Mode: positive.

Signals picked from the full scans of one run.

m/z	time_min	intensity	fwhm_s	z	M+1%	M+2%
141.987	16.00	3.3e1	5	-	-	-
570.559	16.00	2.3e1	3	-	-	-
622.582	16.01	7.3e1	5	1	55	-
610.572	16.01	6.9e1	3	-	-	-
510.465	16.01	4.7e1	7	-	-	-
228.189	16.01	4.6e1	4	-	-	-
539.502	16.01	3.5e1	4	-	-	-
839.403	16.01	1.7e1	3	-	-	-
707.693	16.01	1.2e1	8	-	-	-
660.591	16.02	5.7e1	30	-	-	-
397.272	16.02	5.5e1	5	-	-	-
332.281	16.02	5.5e1	5	-	-	-
666.624	16.02	4.2e1	5	-	-	-
692.640	16.02	4.2e1	19	-	-	-
556.535	16.02	3.1e1	10	-	-	-
641.529	16.02	3.0e1	8	-	-	-
507.234	16.02	1.5e1	8	-	-	-
630.547	16.02	6.0e1	16	-	-	-
522.464	16.02	5.2e1	7	-	-	-
617.524	16.02	3.8e1	3	-	-	-
684.590	16.02	3.1e1	7	-	-	-
528.495	16.02	2.4e1	5	-	-	-
521.450	16.02	2.1e1	4	-	-	-
758.680	16.02	1.4e1	4	-	-	-
760.685	16.02	1.4e1	4	-	-	-
275.264	16.03	4.9e1	5	-	-	-
310.718	16.03	3.2e1	3	-	-	-
256.143	16.03	3.2e1	3	-	-	-
494.437	16.03	3.0e1	3	-	-	-
506.431	16.03	2.7e1	8	-	-	-
710.590	16.03	2.0e1	3	-	-	-
750.689	16.03	1.6e1	5	-	-	-
101.512	16.03	1.2e1	7	-	-	-
602.515	16.04	6.8e1	11	-	-	-
200.162	16.04	3.7e1	4	-	-	-
722.685	16.04	2.7e1	5	-	-	-
183.136	16.04	1.4e1	3	-	-	-
184.982	16.05	6.2e1	14	-	-	-
588.503	16.05	6.1e1	20	-	-	-
650.598	16.05	5.8e1	9	-	-	-
581.535	16.05	4.7e1	4	-	-	-
665.619	16.05	4.0e1	7	-	-	-
572.476	16.05	3.7e1	7	-	-	-
498.472	16.05	2.8e1	4	-	-	-
598.578	16.05	2.7e1	6	-	-	-
738.645	16.05	2.2e1	4	-	-	-
554.530	16.06	7.4e1	8	-	-	-
536.476	16.06	6.1e1	6	-	-	-
616.523	16.06	5.8e1	5	-	-	-
587.472	16.06	3.5e1	5	-	-	-
706.652	16.06	3.4e1	4	-	-	-
537.488	16.06	3.4e1	5	-	-	-
532.441	16.06	3.1e1	3	-	-	-
705.635	16.06	2.9e1	8	-	-	-
622.574	16.07	7.2e1	6	-	-	-
562.489	16.07	6.2e1	12	-	-	-
676.610	16.07	5.6e1	5	-	-	-
522.469	16.07	4.4e1	3	-	-	-
600.506	16.07	4.3e1	4	-	-	-
541.518	16.07	2.8e1	9	-	-	-
598.478	16.07	2.5e1	3	-	-	-
639.594	16.08	3.7e1	8	-	-	-
700.608	16.08	3.6e1	3	-	-	-
510.474	16.08	3.5e1	4	-	-	-
158.963	16.08	2.4e1	13	-	-	-
613.484	16.08	2.2e1	5	-	-	-
670.566	16.08	3.9e1	7	-	-	-
694.645	16.08	3.6e1	3	-	-	-
547.451	16.08	2.4e1	4	-	-	-
685.598	16.08	2.1e1	8	-	-	-
504.431	16.08	1.8e1	5	-	-	-
647.571	16.09	4.3e1	3	-	-	-
534.459	16.09	4.0e1	11	-	-	-
651.607	16.09	3.6e1	5	-	-	-
629.533	16.09	3.5e1	10	-	-	-
532.453	16.09	3.0e1	6	-	-	-
539.504	16.09	2.9e1	5	-	-	-
558.461	16.09	2.9e1	5	-	-	-
743.648	16.09	1.7e1	5	-	-	-
573.359	16.09	1.4e1	6	-	-	-
660.585	16.10	5.8e1	10	-	-	-
666.614	16.10	4.7e1	5	-	-	-
537.474	16.10	3.1e1	7	-	-	-
653.613	16.10	2.6e1	5	-	-	-
648.594	16.11	7.1e1	15	-	-	-
602.509	16.11	5.7e1	8	-	-	-
658.577	16.11	5.3e1	6	-	-	-
619.558	16.11	4.4e1	6	-	-	-
441.283	16.11	4.1e1	5	-	-	-
549.475	16.11	3.2e1	20	-	-	-
528.514	16.11	2.6e1	7	-	-	-
577.506	16.12	4.2e1	9	-	-	-
633.561	16.12	4.1e1	5	-	-	-
679.636	16.12	3.7e1	7	-	-	-
523.467	16.12	2.9e1	12	-	-	-
535.450	16.12	2.3e1	6	-	-	-
646.579	16.13	6.6e1	15	-	-	-
602.522	16.13	5.8e1	4	-	-	-
664.624	16.13	4.9e1	4	-	-	-
567.529	16.13	4.5e1	6	-	-	-
654.570	16.13	4.0e1	5	-	-	-
575.487	16.13	3.5e1	7	-	-	-
146.980	16.13	3.2e1	4	-	-	-
710.627	16.13	2.6e1	4	-	-	-
582.548	16.13	7.1e1	20	-	-	-
610.581	16.13	6.8e1	3	-	-	-
579.514	16.13	5.2e1	7	-	-	-
628.513	16.13	3.8e1	4	-	-	-
555.528	16.13	3.1e1	4	-	-	-
141.984	16.13	2.5e1	7	-	-	-
145.952	16.13	2.2e1	8	-	-	-
182.184	16.13	2.0e1	7	-	-	-
557.543	16.13	2.0e1	4	-	-	-
746.694	16.13	1.8e1	5	-	-	-
485.327	16.13	1.6e1	3	-	-	-
567.516	16.14	5.9e1	5	-	-	-
660.602	16.14	5.0e1	3	-	-	-
614.516	16.14	4.4e1	7	-	-	-
635.576	16.14	4.3e1	2	-	-	-
668.575	16.14	3.7e1	10	-	-	-
603.523	16.14	3.7e1	4	-	-	-
483.444	16.14	1.9e1	4	-	-	-
667.544	16.14	1.7e1	4	-	-	-
170.096	16.14	1.5e1	4	-	-	-
605.531	16.15	5.0e1	5	-	-	-
927.156	16.15	1.6e1	10	-	-	-
568.538	16.16	7.6e1	17	-	-	-
512.465	16.16	3.5e1	4	-	-	-
601.489	16.16	3.1e1	14	-	-	-
617.540	16.17	4.9e1	6	-	-	-
522.458	16.17	4.1e1	5	-	-	-
658.565	16.17	4.1e1	5	-	-	-
498.470	16.17	3.2e1	5	-	-	-
703.631	16.17	1.5e1	5	-	-	-
622.401	16.17	1.3e1	4	-	-	-
610.571	16.18	5.5e1	4	-	-	-
358.291	16.18	4.7e1	2	-	-	-
551.494	16.18	3.9e1	9	-	-	-
688.603	16.18	3.5e1	4	-	-	-
589.502	16.18	3.3e1	6	-	-	-
555.523	16.18	2.8e1	5	-	-	-
397.268	16.18	2.7e1	5	-	-	-
482.432	16.18	2.2e1	7	-	-	-
554.386	16.18	1.3e1	3	-	-	-
928.159	16.18	1.3e1	8	-	-	-
644.563	16.18	5.4e1	9	-	-	-
158.968	16.18	2.2e1	3	-	-	-
504.404	16.18	1.5e1	9	-	-	-
676.614	16.19	5.5e1	18	-	-	-
591.518	16.19	5.3e1	4	-	-	-
607.556	16.19	5.1e1	19	-	-	-
595.550	16.19	4.9e1	3	-	-	-
686.596	16.19	4.5e1	14	-	-	-
704.642	16.19	4.1e1	7	-	-	-
586.491	16.19	3.9e1	8	-	-	-
656.565	16.19	3.7e1	5	-	-	-
563.483	16.19	3.4e1	9	-	-	-
496.463	16.19	3.3e1	4	-	-	-
535.467	16.19	2.8e1	12	-	-	-
484.453	16.19	2.2e1	4	-	-	-
485.320	16.19	1.8e1	3	-	-	-
633.576	16.20	4.8e1	9	-	-	-
692.649	16.20	4.2e1	9	-	-	-
629.529	16.20	3.9e1	6	-	-	-
542.517	16.20	3.5e1	6	-	-	-
661.589	16.21	4.3e1	4	-	-	-
569.536	16.21	4.0e1	10	-	-	-
645.563	16.21	3.6e1	7	-	-	-
496.451	16.21	3.0e1	3	-	-	-
623.577	16.22	4.6e1	13	-	-	-
684.583	16.22	3.5e1	7	-	-	-
539.498	16.22	3.4e1	4	-	-	-
570.548	16.22	3.2e1	10	-	-	-
665.624	16.22	2.8e1	3	-	-	-
740.627	16.22	2.0e1	6	-	-	-
593.533	16.23	6.7e1	20	-	-	-
596.556	16.23	6.6e1	13	-	-	-
652.622	16.23	5.2e1	6	-	-	-
657.540	16.23	3.4e1	4	-	-	-
738.638	16.23	2.0e1	3	-	-	-
748.717	16.23	1.5e1	5	-	-	-
567.524	16.24	5.1e1	3	-	-	-
413.247	16.24	4.5e1	13	-	-	-
560.481	16.24	4.4e1	5	-	-	-
143.960	16.24	3.0e1	6	-	-	-
687.604	16.24	2.6e1	3	-	-	-
182.961	16.24	1.8e1	13	-	-	-
603.513	16.24	4.0e1	7	-	-	-
575.478	16.24	3.7e1	7	-	-	-
520.435	16.24	2.6e1	6	-	-	-
129.989	16.24	2.5e1	17	-	-	-
158.965	16.24	2.1e1	12	-	-	-
136.025	16.24	2.0e1	13	-	-	-
185.108	16.24	1.2e1	8	-	-	-
630.147	16.25	7.6e1	4	-	-	-
371.080	16.25	4.7e1	3	-	-	-
631.547	16.25	4.4e1	8	-	-	-
650.085	16.25	3.4e1	3	-	-	-
652.072	16.25	2.6e1	3	-	-	-
610.573	16.26	6.0e1	3	-	-	-
